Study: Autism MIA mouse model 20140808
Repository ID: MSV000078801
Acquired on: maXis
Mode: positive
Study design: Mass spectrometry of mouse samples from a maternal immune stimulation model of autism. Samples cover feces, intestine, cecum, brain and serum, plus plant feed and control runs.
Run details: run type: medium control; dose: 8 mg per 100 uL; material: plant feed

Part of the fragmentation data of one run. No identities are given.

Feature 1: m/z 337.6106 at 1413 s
123.993,61%|137.827,88%|145.045,80%|173.924,90%|181.059,67%|188.014,65%|205.168,70%|220.879,100%|233.195,64%|258.114,100%|269.928,74%|292.913,97%|296.711,83%|299.031,62%|299.898,72%|306.106,71%|307.004,93%|310.110,83%|311.095,81%|311.193,65%|312.927,64%|315.111,87%|317.115,88%|329.106,64%|331.212,71%|331.716,84%|335.214,67%|335.943,62%

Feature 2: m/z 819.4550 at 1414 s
243.168,7%|283.244,8%|292.963,6%|299.089,8%|343.070,7%|344.066,7%|361.073,21%|362.070,6%|379.082,5%|424.377,6%|427.219,8%|480.263,7%|502.246,7%|521.296,6%|522.250,6%|554.246,5%|586.820,7%|614.698,7%|637.204,7%|663.251,5%|682.999,10%|693.754,6%|695.331,8%|723.320,8%|727.681,6%|766.620,6%|770.132,6%|819.446,100%

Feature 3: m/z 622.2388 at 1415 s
104.105,40%|134.070,61%|164.078,33%|246.982,42%|247.035,44%|261.046,42%|299.151,41%|317.173,39%|466.824,37%|468.781,36%|520.560,63%|530.047,41%|530.271,37%|532.954,38%|536.252,33%|541.241,46%|544.754,33%|554.256,75%|556.234,42%|557.130,51%|559.574,33%|561.246,34%|576.227,100%|579.481,33%|581.043,45%|591.730,33%|593.478,36%|620.322,44%

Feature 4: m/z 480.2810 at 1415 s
107.050,72%|138.990,63%|139.990,82%|167.073,75%|210.170,66%|245.076,81%|288.095,91%|291.896,72%|332.851,82%|336.265,69%|339.921,66%|340.981,85%|343.874,76%|363.082,74%|394.085,100%|401.288,68%|407.226,66%|410.722,69%|416.672,84%|422.139,66%|428.184,69%|436.987,66%|437.918,72%|442.705,66%|460.695,65%|461.720,65%|463.151,85%|475.342,63%

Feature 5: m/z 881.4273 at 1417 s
133.120,27%|137.129,22%|261.033,26%|283.017,22%|309.032,22%|328.237,29%|411.173,22%|451.153,25%|536.629,29%|554.240,71%|555.237,27%|557.248,29%|560.261,37%|562.156,24%|572.231,25%|582.290,24%|649.154,25%|767.656,21%|789.192,25%|835.426,33%|835.709,23%|836.413,21%|837.418,33%|841.423,25%|853.425,100%|854.431,98%|855.424,56%|881.421,36%

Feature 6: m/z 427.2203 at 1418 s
121.100,34%|126.090,32%|133.095,30%|155.025,35%|174.964,33%|199.148,32%|203.051,39%|207.041,47%|229.194,30%|245.059,30%|279.038,57%|285.139,34%|322.886,41%|358.864,30%|362.687,38%|363.127,34%|367.182,38%|384.073,34%|390.272,33%|400.025,34%|400.081,32%|403.156,30%|410.225,32%|418.082,31%|418.708,32%|419.242,32%|421.799,36%|427.216,100%

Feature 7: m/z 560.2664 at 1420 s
149.135,12%|158.068,12%|174.136,12%|177.052,12%|184.074,19%|189.024,15%|229.155,14%|255.046,12%|314.239,12%|318.087,13%|333.123,12%|346.094,14%|353.837,16%|391.330,13%|427.210,19%|427.712,14%|432.801,14%|440.319,15%|451.854,12%|499.255,17%|522.186,13%|536.726,12%|540.235,14%|542.248,14%|551.269,12%|552.254,13%|558.244,15%|560.260,100%

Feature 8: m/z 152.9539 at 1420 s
115.053,13%|116.936,100%|117.936,51%|119.077,35%|122.998,55%|134.940,17%|148.079,35%|150.907,29%

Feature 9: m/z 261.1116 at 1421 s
95.084,6%|97.960,10%|98.985,5%|128.947,6%|133.975,8%|144.966,7%|146.099,8%|154.951,8%|166.914,8%|184.078,8%|187.033,9%|198.960,9%|200.946,5%|211.146,7%|212.914,7%|213.921,13%|219.145,6%|221.095,5%|221.924,7%|230.932,6%|232.931,5%|236.944,6%|244.931,7%|245.936,7%|250.940,7%|253.014,6%|255.170,8%|261.110,100%

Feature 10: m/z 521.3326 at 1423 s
60.997,37%|134.104,32%|140.921,30%|159.113,36%|171.004,30%|222.114,29%|259.041,28%|285.280,32%|286.279,30%|317.094,30%|319.100,30%|321.979,39%|373.056,39%|373.183,34%|412.210,34%|418.908,32%|435.724,34%|438.168,39%|444.134,31%|455.196,32%|477.960,47%|479.161,29%|487.267,31%|492.316,36%|501.765,34%|507.994,29%|518.661,29%|521.327,100%

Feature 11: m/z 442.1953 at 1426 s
98.031,37%|118.035,38%|136.007,39%|143.002,37%|145.028,36%|149.131,45%|161.061,36%|185.012,37%|190.171,39%|240.915,36%|261.030,45%|316.227,41%|322.143,45%|335.029,73%|347.138,45%|378.705,40%|380.873,42%|396.822,37%|416.843,42%|418.849,38%|419.207,73%|427.224,42%|427.717,100%|428.220,88%|429.712,37%|430.731,43%|439.714,45%|442.199,43%

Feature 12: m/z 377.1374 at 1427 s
133.049,24%|154.946,32%|157.135,26%|193.936,32%|201.010,28%|225.097,37%|239.947,34%|243.140,29%|246.089,30%|264.845,25%|275.116,25%|290.880,32%|290.975,27%|297.883,29%|308.905,26%|310.989,39%|320.877,42%|320.995,38%|329.879,25%|332.662,31%|336.913,37%|342.393,34%|343.380,37%|357.220,25%|358.104,33%|361.892,30%|375.211,29%|377.139,100%

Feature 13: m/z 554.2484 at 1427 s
104.105,17%|109.025,23%|117.065,20%|120.988,17%|145.028,41%|169.050,53%|170.051,19%|177.053,100%|178.056,51%|345.093,78%|379.983,18%|397.357,21%|435.196,21%|442.856,20%|452.780,18%|468.342,20%|494.905,18%|498.278,18%|503.214,18%|506.896,19%|507.784,21%|525.359,20%|526.590,19%|537.237,27%|537.306,22%|551.511,18%|551.637,20%|554.248,80%

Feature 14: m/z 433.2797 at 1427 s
136.060,18%|166.064,18%|173.035,18%|184.077,18%|202.171,19%|204.972,18%|216.023,20%|240.092,20%|272.890,25%|279.854,18%|283.231,24%|284.243,18%|307.154,20%|313.270,20%|323.222,26%|350.862,18%|351.905,20%|358.375,18%|366.657,19%|377.104,20%|384.841,26%|390.315,24%|401.850,23%|410.230,22%|411.722,19%|413.131,21%|426.305,20%|433.275,100%

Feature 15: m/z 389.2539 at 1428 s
136.936,16%|145.048,19%|149.020,13%|158.988,17%|165.097,15%|247.148,13%|254.912,13%|256.911,14%|258.101,13%|259.102,14%|274.925,17%|275.199,12%|284.847,13%|311.895,18%|314.080,12%|324.895,15%|346.899,17%|351.865,13%|352.876,18%|360.389,16%|360.955,13%|370.192,15%|370.686,17%|380.686,16%|385.045,26%|387.041,13%|387.124,13%|389.250,100%

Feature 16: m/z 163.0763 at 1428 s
97.955,35%|101.949,37%|110.958,37%|115.966,48%|120.969,46%|121.026,43%|124.969,7%|133.088,38%|133.977,100%|134.946,39%|137.099,35%|140.051,23%|142.983,95%|145.079,36%|151.047,44%|151.994,58%|153.804,35%

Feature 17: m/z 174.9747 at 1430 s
60.960,35%|96.992,45%|115.008,36%|121.074,67%|124.974,54%|133.975,100%|134.940,43%|138.947,51%|138.965,68%|142.990,57%|143.934,55%|144.964,62%|145.038,35%|146.963,45%|152.950,49%|152.974,46%|154.946,18%|156.963,94%|158.004,22%|160.116,52%|164.043,47%|167.032,43%|169.046,41%|172.962,39%|173.080,29%|174.974,83%

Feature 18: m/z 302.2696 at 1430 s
116.070,33%|135.117,22%|160.146,21%|163.074,31%|164.145,30%|175.006,30%|193.051,24%|198.954,24%|225.127,29%|231.928,22%|233.928,28%|237.109,22%|240.949,21%|248.940,24%|252.009,29%|252.922,21%|258.920,43%|260.919,21%|266.966,30%|267.174,21%|269.922,27%|273.150,39%|276.170,35%|281.687,35%|282.280,47%|294.726,35%|300.328,21%|302.267,100%

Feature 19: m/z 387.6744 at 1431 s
139.006,46%|166.061,70%|199.036,56%|210.089,49%|217.041,53%|239.239,53%|267.148,57%|309.014,53%|309.900,47%|315.068,51%|323.040,52%|325.195,56%|346.042,48%|346.905,55%|348.181,54%|349.882,64%|351.372,61%|353.029,47%|354.106,52%|356.172,57%|357.193,67%|357.373,47%|364.924,54%|369.167,53%|369.882,56%|378.172,49%|382.905,100%|386.146,47%

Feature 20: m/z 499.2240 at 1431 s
73.039,32%|97.028,31%|179.036,39%|185.042,36%|187.150,34%|219.015,32%|254.050,33%|261.107,79%|263.055,100%|264.065,34%|272.063,32%|307.042,31%|334.257,32%|341.205,38%|348.136,34%|391.294,31%|409.320,33%|420.204,33%|430.124,31%|446.826,31%|451.106,34%|456.315,34%|460.200,37%|466.261,32%|479.143,43%|485.741,40%|492.209,32%|499.229,36%

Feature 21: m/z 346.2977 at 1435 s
104.067,12%|130.086,10%|140.957,8%|155.082,7%|160.987,8%|168.136,8%|174.094,7%|191.036,12%|212.880,8%|231.924,8%|242.244,8%|246.295,11%|256.257,11%|269.915,12%|275.099,10%|279.096,9%|288.906,7%|293.866,9%|294.921,11%|298.271,17%|302.362,11%|307.262,7%|310.033,11%|311.884,12%|315.668,11%|320.881,9%|323.712,8%|346.296,100%

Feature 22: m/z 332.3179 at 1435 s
78.085,43%|98.080,42%|153.055,28%|177.125,44%|182.051,36%|192.072,74%|197.083,39%|201.002,31%|201.075,29%|211.010,39%|213.063,30%|219.905,46%|230.938,29%|233.010,37%|237.979,30%|242.913,29%|259.868,29%|260.917,32%|272.125,31%|272.906,43%|273.028,46%|280.083,37%|284.293,33%|298.051,30%|299.909,100%|312.049,30%|312.078,40%|314.316,32%

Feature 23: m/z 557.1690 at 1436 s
63.944,35%|104.107,87%|127.037,37%|129.105,40%|133.111,40%|146.977,40%|169.050,40%|170.081,39%|177.059,39%|184.072,100%|227.952,35%|316.977,44%|331.115,39%|345.081,36%|345.118,48%|368.976,35%|399.032,40%|453.352,44%|475.012,38%|486.130,35%|516.109,38%|524.211,38%|526.102,43%|533.767,42%|541.269,46%|554.256,39%|554.341,36%|557.175,35%

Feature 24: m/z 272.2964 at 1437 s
93.066,11%|122.063,14%|132.902,14%|148.988,12%|188.972,12%|198.018,10%|201.908,12%|208.963,11%|211.111,11%|212.929,11%|215.068,26%|216.941,20%|222.938,20%|226.076,12%|231.198,11%|234.948,12%|244.118,13%|245.098,10%|246.976,13%|251.267,10%|251.967,14%|252.046,18%|256.072,10%|257.976,11%|260.909,14%|266.946,11%|270.075,10%|272.295,100%

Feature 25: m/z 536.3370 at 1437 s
54.024,17%|98.983,18%|125.000,16%|146.094,16%|183.023,19%|184.075,75%|189.010,16%|212.915,17%|220.023,18%|222.152,16%|255.125,17%|311.825,21%|322.043,18%|350.861,17%|354.863,21%|358.104,17%|395.072,19%|406.195,16%|440.970,18%|471.196,20%|475.129,19%|488.189,19%|503.968,17%|518.324,100%|519.329,22%|520.333,18%|529.742,21%|536.331,24%

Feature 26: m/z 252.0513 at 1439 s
136.945,27%|147.065,37%|173.931,33%|174.930,31%|175.098,68%|180.019,34%|185.098,31%|189.115,30%|198.928,41%|199.920,33%|204.050,34%|204.140,100%|204.916,36%|205.143,45%|205.947,34%|216.941,28%|219.943,27%|221.928,58%|224.915,37%|226.011,28%|232.132,88%|232.158,28%|232.206,36%|234.951,77%|235.948,49%|236.952,28%|239.931,49%|250.177,27%

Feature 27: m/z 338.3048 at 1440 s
123.045,28%|123.084,22%|155.107,19%|164.925,25%|167.091,27%|209.139,23%|232.094,20%|249.074,25%|257.121,29%|268.923,28%|274.954,24%|278.903,27%|279.145,26%|286.925,25%|290.907,25%|294.917,22%|296.924,28%|299.911,37%|306.906,22%|316.719,23%|316.896,36%|320.215,23%|323.902,27%|331.169,22%|332.659,28%|335.979,23%|336.287,25%|338.303,100%

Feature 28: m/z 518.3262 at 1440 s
135.120,33%|182.993,31%|191.064,37%|201.148,36%|210.054,37%|214.995,32%|261.026,36%|275.043,38%|285.327,39%|287.798,46%|305.041,35%|315.195,30%|335.112,42%|343.815,34%|364.091,35%|366.169,34%|403.234,31%|420.167,37%|423.109,30%|424.758,42%|427.036,34%|474.851,30%|480.494,40%|497.727,32%|498.236,100%|498.732,33%|499.215,62%|506.731,32%

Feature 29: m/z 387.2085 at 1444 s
137.059,59%|214.919,49%|228.969,47%|230.086,49%|231.083,43%|240.064,48%|274.170,49%|281.894,57%|283.348,41%|285.878,48%|291.097,46%|316.991,45%|318.878,41%|325.360,56%|346.900,48%|352.869,43%|354.923,100%|355.035,42%|358.375,51%|360.037,44%|363.157,44%|363.370,51%|364.675,55%|364.960,47%|370.264,43%|372.211,59%|385.181,61%|387.208,53%

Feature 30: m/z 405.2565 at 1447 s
84.940,25%|120.082,18%|143.969,15%|158.124,15%|174.089,16%|184.081,18%|219.174,14%|227.200,14%|269.181,15%|270.835,18%|286.861,15%|287.117,17%|304.133,15%|307.894,16%|319.138,15%|328.025,19%|332.161,23%|334.159,16%|337.392,17%|338.880,15%|344.107,15%|347.172,30%|349.189,20%|351.678,14%|354.897,17%|366.859,20%|387.182,17%|405.254,100%

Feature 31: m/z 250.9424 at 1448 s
130.034,22%|156.945,20%|173.929,21%|175.098,18%|176.158,22%|176.903,22%|182.932,19%|185.930,18%|189.122,22%|197.049,22%|198.932,18%|201.075,22%|204.135,28%|204.167,18%|212.904,25%|214.914,21%|216.944,19%|221.939,21%|228.966,18%|229.080,22%|229.999,20%|232.134,20%|232.962,19%|234.952,100%|236.956,26%|240.940,22%|248.093,19%|249.106,25%

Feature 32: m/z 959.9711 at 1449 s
149.100,27%|159.035,29%|186.082,26%|193.048,27%|199.187,45%|291.138,36%|334.661,41%|340.133,26%|479.300,33%|487.218,28%|530.202,28%|556.277,27%|563.331,25%|567.336,27%|575.347,36%|597.818,36%|603.345,26%|613.229,29%|635.348,35%|681.181,25%|725.082,31%|785.325,26%|862.356,29%|868.165,28%|910.122,27%|925.494,27%|950.652,41%|959.960,100%

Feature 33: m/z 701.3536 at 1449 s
131.978,34%|253.251,27%|254.062,26%|291.159,28%|336.107,26%|375.241,32%|389.169,32%|425.870,40%|439.345,44%|440.352,27%|463.324,28%|477.673,28%|482.322,34%|519.354,37%|525.323,51%|557.793,28%|571.359,31%|578.352,31%|592.698,38%|601.641,28%|602.222,36%|610.543,28%|618.912,31%|623.631,27%|635.172,29%|664.712,32%|699.853,32%|701.355,100%

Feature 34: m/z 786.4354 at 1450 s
283.231,32%|313.057,53%|331.065,100%|339.276,33%|347.105,33%|423.361,43%|439.935,33%|455.065,33%|469.738,47%|481.366,71%|501.956,37%|521.450,44%|547.278,46%|597.657,40%|620.080,39%|650.680,34%|660.222,40%|689.199,46%|692.701,31%|697.053,33%|702.873,41%|708.871,41%|734.954,31%|736.842,34%|738.338,41%|746.636,37%|763.414,32%|775.939,40%

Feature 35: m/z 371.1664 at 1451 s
74.996,37%|98.978,41%|129.076,52%|132.090,36%|147.113,39%|147.137,46%|161.111,40%|179.111,37%|228.878,37%|233.232,37%|263.846,41%|266.921,37%|286.171,43%|290.155,37%|290.982,39%|332.858,43%|336.836,43%|337.874,44%|346.871,72%|348.251,47%|353.089,39%|356.097,37%|357.197,42%|357.728,37%|361.295,41%|368.716,38%|369.217,37%|371.164,100%

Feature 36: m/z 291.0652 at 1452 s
109.068,31%|129.058,33%|159.033,26%|159.118,37%|178.074,25%|178.210,26%|188.976,44%|194.122,27%|206.107,23%|207.136,26%|218.042,26%|218.118,29%|230.117,31%|238.117,39%|242.926,23%|244.930,26%|246.164,23%|247.958,29%|248.215,26%|260.933,26%|269.922,26%|270.079,29%|273.191,27%|276.907,28%|288.285,25%|289.150,56%|289.297,37%|291.064,100%

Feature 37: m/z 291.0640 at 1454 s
119.092,15%|159.126,18%|165.168,15%|178.037,14%|186.900,11%|215.013,14%|216.942,13%|224.873,15%|230.884,14%|233.931,11%|238.919,20%|239.965,11%|241.107,16%|247.292,17%|248.761,17%|251.917,17%|257.964,12%|258.897,11%|259.932,21%|260.895,13%|260.930,21%|261.911,12%|263.109,14%|276.213,14%|277.914,26%|278.156,14%|282.121,12%|291.063,100%

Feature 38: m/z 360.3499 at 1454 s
120.095,10%|132.097,8%|133.084,9%|134.833,10%|150.112,8%|167.073,11%|215.130,12%|221.811,10%|243.100,8%|243.128,11%|253.913,10%|265.192,8%|270.942,12%|271.090,10%|274.928,10%|282.101,9%|284.854,8%|288.893,10%|297.883,13%|299.896,13%|300.867,12%|312.865,10%|327.870,13%|329.110,10%|329.883,10%|331.872,10%|336.902,8%|360.346,100%

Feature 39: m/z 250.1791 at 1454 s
97.872,24%|134.939,29%|140.919,22%|158.932,21%|164.074,35%|172.968,26%|174.055,30%|180.921,25%|190.946,23%|191.939,46%|194.954,20%|198.930,36%|198.957,31%|204.140,20%|205.767,25%|211.097,27%|212.103,25%|212.920,23%|216.934,39%|218.968,23%|219.934,27%|224.081,24%|225.136,20%|229.906,21%|233.992,34%|234.952,100%|239.950,19%|250.179,29%

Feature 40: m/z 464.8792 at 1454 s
87.937,53%|95.088,69%|145.050,55%|168.983,53%|172.001,56%|222.072,55%|336.369,48%|344.923,48%|346.150,46%|384.842,59%|402.165,47%|403.219,52%|406.921,57%|412.221,51%|412.707,46%|412.881,47%|419.182,100%|422.515,60%|423.104,53%|428.340,70%|430.657,57%|437.184,49%|449.983,48%|463.188,47%|463.230,47%|463.278,48%|463.318,52%|464.882,53%

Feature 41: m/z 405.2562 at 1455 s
132.085,37%|154.944,43%|178.127,52%|178.914,38%|183.983,33%|188.095,29%|189.114,39%|193.945,28%|204.124,29%|241.101,33%|269.942,56%|306.127,30%|309.169,31%|319.136,39%|320.205,36%|321.156,33%|333.167,49%|333.193,35%|336.877,41%|337.903,42%|341.229,31%|350.197,65%|351.194,30%|359.868,39%|364.915,29%|397.976,32%|401.166,29%|405.255,100%

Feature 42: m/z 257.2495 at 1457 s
136.060,51%|149.132,36%|158.925,38%|158.948,48%|163.005,36%|164.926,54%|181.070,36%|182.086,35%|185.123,43%|198.925,36%|198.946,73%|199.940,40%|200.898,42%|201.948,36%|214.921,42%|216.934,62%|220.141,41%|221.930,35%|224.066,42%|231.934,34%|232.924,38%|234.947,100%|236.069,47%|236.956,37%|240.934,35%|252.941,54%|254.952,58%|257.249,47%

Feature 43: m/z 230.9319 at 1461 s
95.086,97%|96.087,30%|114.968,47%|128.079,80%|131.079,39%|134.944,44%|144.007,36%|148.077,68%|149.032,64%|150.919,89%|163.031,89%|174.081,100%|176.137,29%|184.126,67%|187.117,56%|188.110,73%|191.936,68%|199.080,77%|202.111,56%|203.131,58%|205.023,64%|208.955,35%|210.926,80%|214.913,64%|217.942,80%|218.118,47%|220.093,76%|226.980,56%

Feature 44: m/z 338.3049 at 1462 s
180.958,15%|181.048,18%|194.081,16%|194.906,18%|206.078,18%|206.904,18%|213.049,21%|222.915,18%|230.941,15%|235.088,19%|258.894,16%|265.048,15%|272.884,15%|276.881,18%|281.123,19%|285.068,19%|290.026,19%|290.091,21%|294.911,14%|295.095,17%|295.921,16%|296.950,15%|303.248,17%|306.130,25%|308.903,15%|327.107,17%|330.077,16%|338.303,100%

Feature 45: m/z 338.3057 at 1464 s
111.140,12%|116.105,14%|194.910,13%|230.035,15%|237.106,11%|241.079,11%|258.910,12%|260.917,14%|266.853,15%|268.085,13%|271.123,16%|276.897,12%|280.926,17%|281.090,15%|290.898,25%|294.915,13%|296.919,11%|306.889,14%|311.063,12%|311.102,13%|312.923,16%|313.154,12%|316.058,15%|318.939,12%|319.934,12%|325.874,12%|326.054,13%|338.303,100%

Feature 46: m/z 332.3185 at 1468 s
122.080,30%|151.071,39%|162.947,32%|174.896,31%|178.999,31%|186.153,32%|187.101,29%|216.986,48%|243.873,32%|250.039,45%|265.221,38%|270.919,28%|276.907,59%|279.239,34%|285.169,35%|289.214,35%|294.926,52%|295.943,37%|296.166,48%|299.898,35%|300.905,48%|301.029,38%|312.918,28%|312.950,30%|314.909,33%|318.044,34%|330.273,38%|332.319,100%

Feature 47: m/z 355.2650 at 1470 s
117.074,17%|119.090,17%|139.114,20%|143.088,16%|147.110,18%|149.968,19%|157.102,17%|159.114,16%|172.124,22%|173.133,16%|175.154,16%|186.129,17%|187.101,20%|199.151,30%|211.154,17%|227.132,20%|242.905,19%|259.948,20%|265.260,16%|279.887,18%|310.951,19%|318.222,23%|319.237,21%|322.869,17%|324.941,16%|335.899,19%|337.209,17%|355.262,100%

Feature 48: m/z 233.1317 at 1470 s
112.928,73%|137.053,83%|147.079,61%|156.896,91%|161.961,83%|172.973,59%|176.935,59%|180.054,83%|183.964,83%|184.942,83%|184.966,88%|190.957,70%|191.939,81%|192.088,77%|196.036,80%|198.938,81%|204.941,73%|208.958,69%|209.948,62%|212.031,77%|212.927,72%|213.110,100%|216.945,100%|224.126,69%|225.130,94%|230.935,78%|230.956,91%|231.106,88%

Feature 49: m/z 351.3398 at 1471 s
126.934,59%|137.097,53%|169.108,53%|182.932,66%|203.991,58%|216.041,48%|239.051,78%|252.973,53%|256.133,45%|261.117,50%|274.892,58%|284.156,55%|302.169,55%|307.893,50%|310.166,54%|313.147,52%|315.697,52%|318.879,54%|321.655,53%|329.153,57%|330.392,60%|332.228,64%|335.309,100%|339.291,55%|349.143,47%|349.197,51%|349.243,47%|351.336,86%

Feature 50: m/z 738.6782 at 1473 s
95.084,51%|135.113,46%|147.064,53%|147.122,49%|159.028,52%|203.026,49%|255.201,61%|260.096,56%|271.240,94%|335.028,50%|395.049,100%|397.179,48%|407.102,52%|423.366,47%|456.768,59%|460.243,62%|467.100,53%|545.795,68%|548.261,61%|565.788,49%|655.188,49%|663.385,56%|668.682,47%|670.427,49%|676.285,62%|679.324,64%|722.182,49%|734.388,67%

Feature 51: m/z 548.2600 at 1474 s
54.007,74%|107.087,63%|127.036,69%|145.051,59%|155.075,63%|167.068,62%|171.107,64%|197.132,64%|241.985,62%|252.113,74%|323.881,69%|331.108,67%|403.139,69%|415.119,62%|419.695,100%|420.179,72%|445.137,63%|474.288,65%|474.808,64%|475.262,59%|497.772,63%|507.127,59%|511.232,64%|525.140,99%|533.776,65%|537.260,65%|539.009,68%|539.189,59%
